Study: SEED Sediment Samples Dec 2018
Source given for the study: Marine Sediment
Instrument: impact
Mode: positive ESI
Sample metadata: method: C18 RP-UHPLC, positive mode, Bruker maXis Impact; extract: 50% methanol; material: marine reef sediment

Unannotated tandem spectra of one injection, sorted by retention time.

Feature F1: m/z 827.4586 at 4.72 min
| m/z | rel. int. |
|---|---|
| 827.4607 | 100 |

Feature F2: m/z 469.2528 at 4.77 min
| m/z | rel. int. |
|---|---|
| 215.1279 | 19 |
| 469.2503 | 100 |

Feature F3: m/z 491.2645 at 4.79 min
| m/z | rel. int. |
|---|---|
| 174.0727 | 4 |
| 197.1145 | 5 |
| 215.1288 | 15 |
| 216.1365 | 3 |
| 265.0845 | 4 |
| 491.2654 | 100 |

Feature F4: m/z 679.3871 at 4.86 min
| m/z | rel. int. |
|---|---|
| 133.0860 | 3 |
| 199.1321 | 10 |
| 215.1277 | 8 |
| 527.1393 | 3 |
| 545.1574 | 6 |
| 563.1583 | 3 |
| 585.0992 | 2 |
| 622.0397 | 2 |
| 676.3730 | 5 |
| 679.3893 | 100 |

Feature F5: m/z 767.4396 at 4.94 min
| m/z | rel. int. |
|---|---|
| 199.1325 | 25 |
| 200.1370 | 4 |
| 215.1282 | 10 |
| 765.4218 | 5 |
| 767.4388 | 100 |

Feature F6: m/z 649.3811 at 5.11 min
| m/z | rel. int. |
|---|---|
| 199.1259 | 4 |
| 213.1491 | 11 |
| 647.3638 | 5 |
| 649.3785 | 100 |

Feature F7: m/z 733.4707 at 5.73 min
| m/z | rel. int. |
|---|---|
| 323.2562 | 12 |
| 324.2608 | 3 |
| 730.4360 | 3 |
| 731.4416 | 3 |
| 733.4703 | 100 |

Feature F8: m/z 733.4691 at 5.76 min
| m/z | rel. int. |
|---|---|
| 323.2570 | 12 |
| 324.2643 | 2 |
| 730.4526 | 4 |
| 731.4422 | 4 |
| 733.4710 | 100 |

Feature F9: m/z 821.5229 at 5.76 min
| m/z | rel. int. |
|---|---|
| 275.1997 | 1 |
| 288.9230 | 2 |
| 319.2271 | 2 |
| 323.2586 | 6 |
| 789.9877 | 2 |
| 790.4774 | 1 |
| 818.4932 | 3 |
| 819.5074 | 4 |
| 821.5226 | 100 |

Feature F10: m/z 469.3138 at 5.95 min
| m/z | rel. int. |
|---|---|
| 171.0593 | 3 |
| 173.0771 | 3 |
| 215.0895 | 11 |
| 217.1001 | 4 |
| 259.1137 | 37 |
| 260.1194 | 4 |
| 261.1299 | 8 |
| 467.2983 | 17 |
| 469.3142 | 100 |

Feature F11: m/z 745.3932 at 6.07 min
| m/z | rel. int. |
|---|---|
| 744.4050 | 4 |
| 744.9130 | 4 |
| 745.3928 | 100 |

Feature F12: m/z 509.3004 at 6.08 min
| m/z | rel. int. |
|---|---|
| 123.1179 | 10 |
| 165.1298 | 6 |
| 277.2165 | 9 |
| 287.0646 | 6 |
| 295.2291 | 8 |
| 339.2564 | 15 |
| 342.2641 | 11 |
| 464.3839 | 6 |
| 507.2950 | 15 |
| 509.2996 | 100 |

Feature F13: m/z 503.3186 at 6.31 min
| m/z | rel. int. |
|---|---|
| 501.2994 | 6 |
| 503.3181 | 100 |

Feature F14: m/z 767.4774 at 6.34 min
| m/z | rel. int. |
|---|---|
| 158.9661 | 6 |
| 226.9514 | 11 |
| 765.4366 | 14 |
| 765.9294 | 5 |
| 767.4756 | 100 |

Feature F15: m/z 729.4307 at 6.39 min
| m/z | rel. int. |
|---|---|
| 89.0611 | 6 |
| 133.0873 | 9 |
| 307.2618 | 8 |
| 330.9247 | 5 |
| 354.0815 | 6 |
| 685.4084 | 9 |
| 685.7297 | 7 |
| 686.0734 | 5 |
| 727.7589 | 5 |
| 729.4294 | 100 |

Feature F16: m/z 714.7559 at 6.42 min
| m/z | rel. int. |
|---|---|
| 90.9780 | 8 |
| 307.2595 | 18 |
| 308.2701 | 10 |
| 670.7374 | 12 |
| 671.0599 | 12 |
| 712.7500 | 15 |
| 714.7569 | 100 |

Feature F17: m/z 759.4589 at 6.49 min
| m/z | rel. int. |
|---|---|
| 89.0600 | 5 |
| 90.9750 | 5 |
| 133.0860 | 4 |
| 140.0679 | 7 |
| 158.9653 | 4 |
| 226.9508 | 6 |
| 307.2670 | 7 |
| 734.4357 | 5 |
| 734.7686 | 4 |
| 759.4596 | 100 |

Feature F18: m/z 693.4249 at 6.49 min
| m/z | rel. int. |
|---|---|
| 307.2646 | 9 |
| 690.0754 | 7 |
| 690.4143 | 16 |
| 690.7426 | 7 |
| 691.4136 | 3 |
| 693.4236 | 100 |

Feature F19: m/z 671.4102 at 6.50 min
| m/z | rel. int. |
|---|---|
| 89.0584 | 3 |
| 133.0865 | 5 |
| 145.0878 | 3 |
| 262.9160 | 3 |
| 307.2629 | 14 |
| 308.2660 | 3 |
| 646.0520 | 5 |
| 646.3788 | 13 |
| 646.7140 | 4 |
| 671.4078 | 100 |

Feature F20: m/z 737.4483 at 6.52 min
| m/z | rel. int. |
|---|---|
| 133.0855 | 3 |
| 307.2615 | 8 |
| 308.2668 | 2 |
| 427.2006 | 2 |
| 671.9223 | 1 |
| 734.1030 | 2 |
| 734.4344 | 6 |
| 734.7711 | 3 |
| 735.4474 | 1 |
| 737.4451 | 100 |

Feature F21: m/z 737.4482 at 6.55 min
| m/z | rel. int. |
|---|---|
| 89.0606 | 2 |
| 133.0852 | 3 |
| 177.1124 | 2 |
| 307.2634 | 11 |
| 308.2679 | 2 |
| 318.2399 | 1 |
| 734.1027 | 1 |
| 734.4348 | 5 |
| 734.7701 | 2 |
| 737.4470 | 100 |

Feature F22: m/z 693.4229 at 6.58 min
| m/z | rel. int. |
|---|---|
| 133.0851 | 7 |
| 307.2648 | 16 |
| 646.0460 | 8 |
| 646.3836 | 8 |
| 675.3996 | 7 |
| 690.0755 | 23 |
| 690.4088 | 55 |
| 690.7411 | 28 |
| 691.0789 | 16 |
| 693.4218 | 100 |

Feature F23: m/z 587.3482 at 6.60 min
| m/z | rel. int. |
|---|---|
| 80.9474 | 5 |
| 89.0601 | 7 |
| 133.0844 | 7 |
| 226.9502 | 5 |
| 307.2628 | 12 |
| 318.2403 | 16 |
| 543.3221 | 6 |
| 558.0128 | 14 |
| 585.3469 | 8 |
| 587.3476 | 100 |

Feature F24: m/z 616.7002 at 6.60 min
| m/z | rel. int. |
|---|---|
| 307.2629 | 17 |
| 393.9695 | 20 |
| 413.9800 | 11 |
| 415.9767 | 12 |
| 455.9899 | 16 |
| 475.9931 | 33 |
| 477.9930 | 31 |
| 540.0067 | 100 |
| 558.0144 | 29 |
| 616.6994 | 81 |

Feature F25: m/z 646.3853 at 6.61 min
| m/z | rel. int. |
|---|---|
| 213.1823 | 23 |
| 307.2629 | 36 |
| 516.8420 | 12 |
| 602.0248 | 11 |
| 602.6929 | 13 |
| 643.3657 | 14 |
| 644.0132 | 27 |
| 644.3834 | 23 |
| 644.8784 | 13 |
| 646.3829 | 100 |

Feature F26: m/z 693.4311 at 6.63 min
| m/z | rel. int. |
|---|---|
| 149.0248 | 2 |
| 226.9511 | 4 |
| 307.2631 | 4 |
| 371.1617 | 2 |
| 690.0676 | 3 |
| 690.4235 | 2 |
| 691.4078 | 3 |
| 693.4371 | 100 |

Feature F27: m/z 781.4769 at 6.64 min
| m/z | rel. int. |
|---|---|
| 158.9613 | 5 |
| 307.2594 | 7 |
| 323.2562 | 6 |
| 371.1709 | 7 |
| 777.9685 | 6 |
| 778.4677 | 7 |
| 779.4661 | 10 |
| 781.4839 | 100 |

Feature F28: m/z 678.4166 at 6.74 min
| m/z | rel. int. |
|---|---|
| 133.0853 | 1 |
| 307.2642 | 6 |
| 308.2645 | 1 |
| 343.2185 | 2 |
| 612.3709 | 7 |
| 612.8797 | 9 |
| 613.3823 | 3 |
| 621.3819 | 1 |
| 675.4012 | 1 |
| 678.4166 | 100 |

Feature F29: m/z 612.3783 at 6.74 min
| m/z | rel. int. |
|---|---|
| 95.0873 | 1 |
| 133.0865 | 1 |
| 177.1093 | 1 |
| 307.2645 | 5 |
| 308.2697 | 1 |
| 546.3380 | 1 |
| 546.8435 | 1 |
| 609.3604 | 1 |
| 609.8706 | 1 |
| 612.3768 | 100 |

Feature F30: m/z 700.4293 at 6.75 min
| m/z | rel. int. |
|---|---|
| 158.9661 | 4 |
| 226.9526 | 4 |
| 307.2627 | 11 |
| 371.1666 | 5 |
| 568.3539 | 3 |
| 634.3889 | 12 |
| 634.8937 | 10 |
| 635.3914 | 6 |
| 644.0091 | 4 |
| 700.4296 | 100 |

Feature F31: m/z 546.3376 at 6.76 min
| m/z | rel. int. |
|---|---|
| 89.0605 | 1 |
| 109.0987 | 1 |
| 133.0859 | 1 |
| 177.1124 | 1 |
| 307.2635 | 5 |
| 308.2675 | 2 |
| 489.2829 | 1 |
| 543.3347 | 1 |
| 544.3284 | 1 |
| 546.3375 | 100 |

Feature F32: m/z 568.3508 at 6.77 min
| m/z | rel. int. |
|---|---|
| 89.0611 | 2 |
| 128.9543 | 1 |
| 149.1309 | 1 |
| 177.1128 | 1 |
| 307.2640 | 4 |
| 308.2674 | 1 |
| 502.3161 | 1 |
| 511.2986 | 1 |
| 565.3363 | 1 |
| 568.3499 | 100 |

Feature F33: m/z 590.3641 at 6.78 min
| m/z | rel. int. |
|---|---|
| 89.0584 | 1 |
| 133.0833 | 1 |
| 177.1235 | 1 |
| 307.2624 | 8 |
| 308.2679 | 1 |
| 524.8161 | 1 |
| 573.3674 | 1 |
| 587.3505 | 1 |
| 588.3503 | 1 |
| 590.3641 | 100 |

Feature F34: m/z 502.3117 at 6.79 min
| m/z | rel. int. |
|---|---|
| 89.0607 | 6 |
| 307.2649 | 14 |
| 371.1660 | 3 |
| 485.3122 | 4 |
| 499.3493 | 9 |
| 502.3102 | 100 |

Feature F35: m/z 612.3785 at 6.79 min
| m/z | rel. int. |
|---|---|
| 89.0602 | 1 |
| 133.0858 | 1 |
| 177.1115 | 1 |
| 307.2648 | 5 |
| 308.2650 | 1 |
| 609.3535 | 1 |
| 610.8687 | 1 |
| 612.3773 | 100 |

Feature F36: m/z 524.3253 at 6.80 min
| m/z | rel. int. |
|---|---|
| 89.0590 | 2 |
| 133.0850 | 1 |
| 263.2363 | 1 |
| 307.2620 | 12 |
| 308.2659 | 2 |
| 309.2768 | 1 |
| 521.3143 | 2 |
| 522.3094 | 2 |
| 522.8167 | 1 |
| 524.3249 | 100 |

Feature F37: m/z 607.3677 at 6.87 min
| m/z | rel. int. |
|---|---|
| 89.0602 | 1 |
| 200.9530 | 1 |
| 227.2006 | 10 |
| 228.2010 | 2 |
| 307.2613 | 2 |
| 308.2690 | 1 |
| 541.3292 | 1 |
| 604.3679 | 1 |
| 605.3575 | 1 |
| 607.3653 | 100 |

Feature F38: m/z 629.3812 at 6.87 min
| m/z | rel. int. |
|---|---|
| 133.0857 | 1 |
| 227.1993 | 9 |
| 228.2023 | 2 |
| 563.3422 | 7 |
| 563.8466 | 4 |
| 564.3496 | 1 |
| 626.3676 | 1 |
| 629.3798 | 100 |

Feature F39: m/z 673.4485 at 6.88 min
| m/z | rel. int. |
|---|---|
| 158.9622 | 2 |
| 200.9538 | 1 |
| 227.1995 | 3 |
| 343.2164 | 2 |
| 607.3663 | 11 |
| 607.8685 | 5 |
| 673.4514 | 100 |

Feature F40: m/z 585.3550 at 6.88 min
| m/z | rel. int. |
|---|---|
| 227.2005 | 9 |
| 228.2059 | 1 |
| 519.3140 | 2 |
| 519.8168 | 1 |
| 582.3444 | 1 |
| 585.3536 | 100 |

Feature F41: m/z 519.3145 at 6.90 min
| m/z | rel. int. |
|---|---|
| 227.2001 | 11 |
| 228.2037 | 2 |
| 516.3057 | 1 |
| 519.3138 | 100 |

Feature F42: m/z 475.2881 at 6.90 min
| m/z | rel. int. |
|---|---|
| 89.0597 | 1 |
| 133.0848 | 1 |
| 227.2005 | 22 |
| 228.2042 | 4 |
| 472.2804 | 1 |
| 475.2878 | 100 |

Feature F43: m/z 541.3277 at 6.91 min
| m/z | rel. int. |
|---|---|
| 133.0850 | 1 |
| 227.1997 | 10 |
| 228.2020 | 1 |
| 431.2614 | 2 |
| 431.7638 | 1 |
| 453.2759 | 1 |
| 475.2875 | 11 |
| 475.7863 | 5 |
| 476.2827 | 2 |
| 541.3262 | 100 |

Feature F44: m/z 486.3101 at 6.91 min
| m/z | rel. int. |
|---|---|
| 89.0597 | 4 |
| 133.0863 | 2 |
| 177.1114 | 2 |
| 227.2007 | 100 |
| 228.2043 | 15 |
| 333.1895 | 3 |
| 377.2145 | 3 |
| 453.2747 | 22 |
| 453.7763 | 8 |
| 454.2761 | 2 |

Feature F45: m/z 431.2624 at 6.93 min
| m/z | rel. int. |
|---|---|
| 89.0598 | 5 |
| 133.0849 | 6 |
| 174.0711 | 4 |
| 196.0858 | 4 |
| 227.2004 | 100 |
| 228.2049 | 15 |
| 233.0700 | 4 |
| 428.2514 | 5 |
| 428.7532 | 7 |
| 431.2616 | 100 |

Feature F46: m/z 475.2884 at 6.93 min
| m/z | rel. int. |
|---|---|
| 177.1154 | 1 |
| 218.1016 | 1 |
| 227.2005 | 22 |
| 228.2028 | 3 |
| 229.2090 | 1 |
| 240.1100 | 1 |
| 409.2581 | 1 |
| 409.7484 | 1 |
| 473.3494 | 1 |
| 475.2881 | 100 |

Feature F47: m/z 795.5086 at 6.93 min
| m/z | rel. int. |
|---|---|
| 795.5087 | 100 |
| 795.8860 | 1 |

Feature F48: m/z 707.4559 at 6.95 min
| m/z | rel. int. |
|---|---|
| 707.4565 | 100 |
| 707.8124 | 1 |
| 707.9041 | 1 |

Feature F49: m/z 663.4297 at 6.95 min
| m/z | rel. int. |
|---|---|
| 663.4306 | 100 |
| 663.7741 | 1 |
| 663.8638 | 1 |

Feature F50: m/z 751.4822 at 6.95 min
| m/z | rel. int. |
|---|---|
| 751.4822 | 100 |

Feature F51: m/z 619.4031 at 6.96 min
| m/z | rel. int. |
|---|---|
| 419.2260 | 1 |
| 619.4044 | 100 |

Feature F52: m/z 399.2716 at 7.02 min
| m/z | rel. int. |
|---|---|
| 93.0710 | 4 |
| 309.2798 | 70 |
| 310.2834 | 23 |
| 318.2364 | 4 |
| 399.2725 | 100 |

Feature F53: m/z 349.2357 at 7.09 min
| m/z | rel. int. |
|---|---|
| 265.1413 | 1 |
| 349.2349 | 100 |

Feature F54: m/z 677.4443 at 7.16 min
| m/z | rel. int. |
|---|---|
| 200.9525 | 3 |
| 307.2609 | 3 |
| 349.2372 | 5 |
| 677.4462 | 100 |

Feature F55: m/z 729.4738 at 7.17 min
| m/z | rel. int. |
|---|---|
| 200.9468 | 5 |
| 227.2053 | 6 |
| 727.4431 | 11 |
| 729.4763 | 100 |

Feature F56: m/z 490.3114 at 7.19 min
| m/z | rel. int. |
|---|---|
| 128.9534 | 6 |
| 158.9638 | 6 |
| 216.9223 | 5 |
| 265.0807 | 16 |
| 487.3246 | 20 |
| 488.3252 | 7 |
| 490.3123 | 100 |

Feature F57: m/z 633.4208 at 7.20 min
| m/z | rel. int. |
|---|---|
| 158.9633 | 5 |
| 226.9503 | 12 |
| 631.3835 | 7 |
| 633.4183 | 100 |

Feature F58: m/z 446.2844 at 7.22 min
| m/z | rel. int. |
|---|---|
| 277.1156 | 7 |
| 443.3305 | 21 |
| 444.3451 | 10 |
| 446.2849 | 100 |

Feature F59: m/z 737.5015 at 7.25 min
| m/z | rel. int. |
|---|---|
| 200.9529 | 1 |
| 216.9184 | 1 |
| 737.5023 | 100 |

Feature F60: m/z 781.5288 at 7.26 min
| m/z | rel. int. |
|---|---|
| 226.9511 | 6 |
| 276.2308 | 50 |
| 277.2336 | 13 |
| 738.1022 | 5 |
| 781.5311 | 100 |

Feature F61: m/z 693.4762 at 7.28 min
| m/z | rel. int. |
|---|---|
| 158.9632 | 7 |
| 226.9476 | 14 |
| 437.1950 | 6 |
| 690.4058 | 8 |
| 690.8951 | 6 |
| 691.4156 | 8 |
| 693.4742 | 100 |

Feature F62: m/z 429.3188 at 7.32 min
| m/z | rel. int. |
|---|---|
| 90.9758 | 1 |
| 311.2945 | 16 |
| 312.3006 | 2 |
| 429.3193 | 100 |

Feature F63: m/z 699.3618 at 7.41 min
| m/z | rel. int. |
|---|---|
| 226.9524 | 4 |
| 288.9202 | 1 |
| 655.3902 | 2 |
| 679.3989 | 1 |
| 696.4251 | 2 |
| 699.3597 | 100 |

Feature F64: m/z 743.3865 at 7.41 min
| m/z | rel. int. |
|---|---|
| 89.0591 | 3 |
| 128.9563 | 4 |
| 158.9634 | 6 |
| 200.9523 | 7 |
| 216.9310 | 4 |
| 336.9270 | 5 |
| 698.7481 | 5 |
| 743.3882 | 100 |

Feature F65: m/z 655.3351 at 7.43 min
| m/z | rel. int. |
|---|---|
| 128.9507 | 1 |
| 200.9492 | 1 |
| 226.9522 | 1 |
| 599.2487 | 1 |
| 611.0254 | 1 |
| 651.9259 | 1 |
| 653.4039 | 1 |
| 655.3349 | 100 |

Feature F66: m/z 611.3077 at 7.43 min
| m/z | rel. int. |
|---|---|
| 200.9517 | 2 |
| 227.1989 | 1 |
| 336.9270 | 1 |
| 607.9057 | 1 |
| 608.3903 | 1 |
| 609.3395 | 3 |
| 611.3083 | 100 |

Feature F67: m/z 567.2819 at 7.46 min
| m/z | rel. int. |
|---|---|
| 158.9646 | 2 |
| 226.9505 | 1 |
| 227.1992 | 1 |
| 255.2333 | 1 |
| 565.3455 | 1 |
| 567.2806 | 100 |

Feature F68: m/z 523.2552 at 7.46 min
| m/z | rel. int. |
|---|---|
| 523.2553 | 100 |

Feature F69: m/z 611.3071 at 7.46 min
| m/z | rel. int. |
|---|---|
| 158.9658 | 9 |
| 200.9536 | 36 |
| 307.2635 | 13 |
| 329.2491 | 9 |
| 566.9961 | 18 |
| 577.8591 | 13 |
| 607.8843 | 24 |
| 608.3884 | 16 |
| 609.3438 | 36 |
| 611.3133 | 100 |

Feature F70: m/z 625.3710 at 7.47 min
| m/z | rel. int. |
|---|---|
| 393.9720 | 3 |
| 455.9893 | 3 |
| 475.9942 | 3 |
| 477.9915 | 5 |
| 540.0054 | 13 |
| 541.0091 | 3 |
| 558.0164 | 4 |
| 622.0289 | 100 |
| 623.0322 | 24 |
| 625.3702 | 4 |

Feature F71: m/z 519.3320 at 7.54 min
| m/z | rel. int. |
|---|---|
| 120.9863 | 3 |
| 147.1011 | 2 |
| 519.3325 | 100 |

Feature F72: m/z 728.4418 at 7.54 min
| m/z | rel. int. |
|---|---|
| 133.0861 | 1 |
| 177.1096 | 2 |
| 200.9497 | 1 |
| 226.9487 | 2 |
| 307.2638 | 6 |
| 663.4116 | 2 |
| 684.4161 | 1 |
| 692.4170 | 2 |
| 693.4177 | 2 |
| 728.4412 | 100 |

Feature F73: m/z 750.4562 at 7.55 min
| m/z | rel. int. |
|---|---|
| 133.0856 | 2 |
| 144.0752 | 1 |
| 199.1320 | 1 |
| 216.9231 | 3 |
| 226.9560 | 2 |
| 307.2658 | 4 |
| 684.4185 | 3 |
| 748.1252 | 1 |
| 748.4476 | 1 |
| 750.4552 | 100 |

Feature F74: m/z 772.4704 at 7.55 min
| m/z | rel. int. |
|---|---|
| 133.0851 | 2 |
| 158.9644 | 5 |
| 226.9523 | 7 |
| 255.2363 | 2 |
| 307.2626 | 3 |
| 706.4283 | 5 |
| 706.9273 | 5 |
| 707.4290 | 2 |
| 769.4438 | 3 |
| 772.4687 | 100 |

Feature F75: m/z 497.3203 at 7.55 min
| m/z | rel. int. |
|---|---|
| 90.9766 | 2 |
| 158.9653 | 4 |
| 226.9520 | 1 |
| 497.3190 | 100 |

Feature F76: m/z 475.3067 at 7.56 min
| m/z | rel. int. |
|---|---|
| 90.9751 | 2 |
| 271.1189 | 1 |
| 472.2975 | 2 |
| 475.3059 | 100 |

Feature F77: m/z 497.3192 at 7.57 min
| m/z | rel. int. |
|---|---|
| 90.9779 | 5 |
| 158.9640 | 10 |
| 226.9544 | 13 |
| 494.3047 | 4 |
| 495.3198 | 5 |
| 497.3181 | 100 |

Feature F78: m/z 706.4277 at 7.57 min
| m/z | rel. int. |
|---|---|
| 158.9616 | 3 |
| 226.9511 | 5 |
| 242.9449 | 2 |
| 307.2629 | 2 |
| 308.2631 | 2 |
| 507.2773 | 2 |
| 640.3909 | 2 |
| 670.4017 | 2 |
| 703.4272 | 2 |
| 706.4277 | 100 |

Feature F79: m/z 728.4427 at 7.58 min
| m/z | rel. int. |
|---|---|
| 133.0870 | 9 |
| 216.9212 | 3 |
| 218.9186 | 3 |
| 255.2312 | 18 |
| 256.2375 | 5 |
| 307.2607 | 4 |
| 507.2792 | 5 |
| 662.4010 | 5 |
| 692.4155 | 3 |
| 728.4449 | 100 |

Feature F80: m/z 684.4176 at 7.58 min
| m/z | rel. int. |
|---|---|
| 89.0596 | 2 |
| 128.9539 | 4 |
| 133.0847 | 3 |
| 216.9250 | 3 |
| 218.9184 | 4 |
| 255.2283 | 4 |
| 307.2644 | 5 |
| 507.2736 | 3 |
| 648.3958 | 3 |
| 684.4141 | 100 |

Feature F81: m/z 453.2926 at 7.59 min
| m/z | rel. int. |
|---|---|
| 450.2808 | 2 |
| 453.2922 | 100 |

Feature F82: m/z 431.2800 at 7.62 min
| m/z | rel. int. |
|---|---|
| 90.9772 | 3 |
| 158.9620 | 4 |
| 226.9509 | 5 |
| 311.2956 | 5 |
| 428.2724 | 3 |
| 431.2801 | 100 |

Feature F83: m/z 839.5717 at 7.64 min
| m/z | rel. int. |
|---|---|
| 158.9644 | 1 |
| 216.9231 | 1 |
| 226.9507 | 3 |
| 294.9338 | 1 |
| 362.9324 | 1 |
| 772.4651 | 1 |
| 804.4816 | 1 |
| 837.0111 | 1 |
| 837.5056 | 1 |
| 839.5694 | 100 |

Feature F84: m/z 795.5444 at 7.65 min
| m/z | rel. int. |
|---|---|
| 794.4727 | 1 |
| 794.9805 | 1 |
| 795.5443 | 100 |

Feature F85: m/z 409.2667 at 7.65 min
| m/z | rel. int. |
|---|---|
| 132.9890 | 25 |
| 216.9226 | 28 |
| 409.2636 | 100 |

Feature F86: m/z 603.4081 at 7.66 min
| m/z | rel. int. |
|---|---|
| 200.9490 | 4 |
| 600.3920 | 4 |
| 601.3720 | 9 |
| 603.4067 | 100 |

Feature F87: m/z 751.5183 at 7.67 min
| m/z | rel. int. |
|---|---|
| 751.5178 | 100 |

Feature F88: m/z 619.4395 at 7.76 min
| m/z | rel. int. |
|---|---|
| 331.9543 | 1 |
| 393.9717 | 2 |
| 413.9776 | 1 |
| 415.9730 | 1 |
| 455.9875 | 2 |
| 475.9934 | 2 |
| 477.9901 | 3 |
| 540.0070 | 9 |
| 558.0172 | 3 |
| 619.4395 | 100 |

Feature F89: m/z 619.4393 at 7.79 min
| m/z | rel. int. |
|---|---|
| 331.9526 | 6 |
| 393.9711 | 12 |
| 413.9787 | 9 |
| 415.9725 | 10 |
| 455.9871 | 12 |
| 475.9960 | 11 |
| 477.9895 | 23 |
| 540.0074 | 56 |
| 558.0170 | 18 |
| 619.4396 | 100 |

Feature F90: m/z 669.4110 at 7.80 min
| m/z | rel. int. |
|---|---|
| 158.9634 | 4 |
| 200.9497 | 12 |
| 216.9248 | 6 |
| 264.9294 | 3 |
| 307.2685 | 5 |
| 413.2732 | 3 |
| 603.3707 | 4 |
| 622.0408 | 3 |
| 667.4061 | 5 |
| 669.4111 | 100 |

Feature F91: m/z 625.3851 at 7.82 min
| m/z | rel. int. |
|---|---|
| 393.9689 | 3 |
| 455.9885 | 2 |
| 475.9935 | 2 |
| 477.9886 | 5 |
| 540.0067 | 12 |
| 541.0125 | 2 |
| 558.0187 | 3 |
| 622.0291 | 100 |
| 623.0314 | 25 |
| 625.3843 | 14 |

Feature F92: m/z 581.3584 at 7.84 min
| m/z | rel. int. |
|---|---|
| 307.2638 | 1 |
| 439.2365 | 1 |
| 581.3579 | 100 |

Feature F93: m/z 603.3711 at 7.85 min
| m/z | rel. int. |
|---|---|
| 128.9548 | 2 |
| 200.9522 | 2 |
| 226.9511 | 2 |
| 262.9169 | 2 |
| 537.3290 | 4 |
| 537.8330 | 4 |
| 603.3707 | 100 |

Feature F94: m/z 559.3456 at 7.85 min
| m/z | rel. int. |
|---|---|
| 133.0863 | 1 |
| 226.9482 | 1 |
| 307.2616 | 2 |
| 559.3449 | 100 |

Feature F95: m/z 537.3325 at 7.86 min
| m/z | rel. int. |
|---|---|
| 200.9519 | 1 |
| 307.2640 | 2 |
| 537.3317 | 100 |

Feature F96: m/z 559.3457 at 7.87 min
| m/z | rel. int. |
|---|---|
| 81.0697 | 1 |
| 89.0613 | 1 |
| 109.1014 | 1 |
| 133.0673 | 1 |
| 158.9631 | 1 |
| 200.9490 | 1 |
| 226.9539 | 1 |
| 307.2606 | 1 |
| 493.8120 | 1 |
| 559.3447 | 100 |

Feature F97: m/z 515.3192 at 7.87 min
| m/z | rel. int. |
|---|---|
| 89.0593 | 1 |
| 133.0865 | 1 |
| 307.2615 | 2 |
| 515.3187 | 100 |

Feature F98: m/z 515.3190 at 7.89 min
| m/z | rel. int. |
|---|---|
| 91.0542 | 1 |
| 307.2604 | 1 |
| 515.3184 | 100 |

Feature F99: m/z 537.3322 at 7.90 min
| m/z | rel. int. |
|---|---|
| 128.9529 | 6 |
| 200.9508 | 18 |
| 216.9217 | 9 |
| 471.2928 | 11 |
| 537.3327 | 100 |

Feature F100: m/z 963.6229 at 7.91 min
| m/z | rel. int. |
|---|---|
| 226.9502 | 1 |
| 963.6220 | 100 |
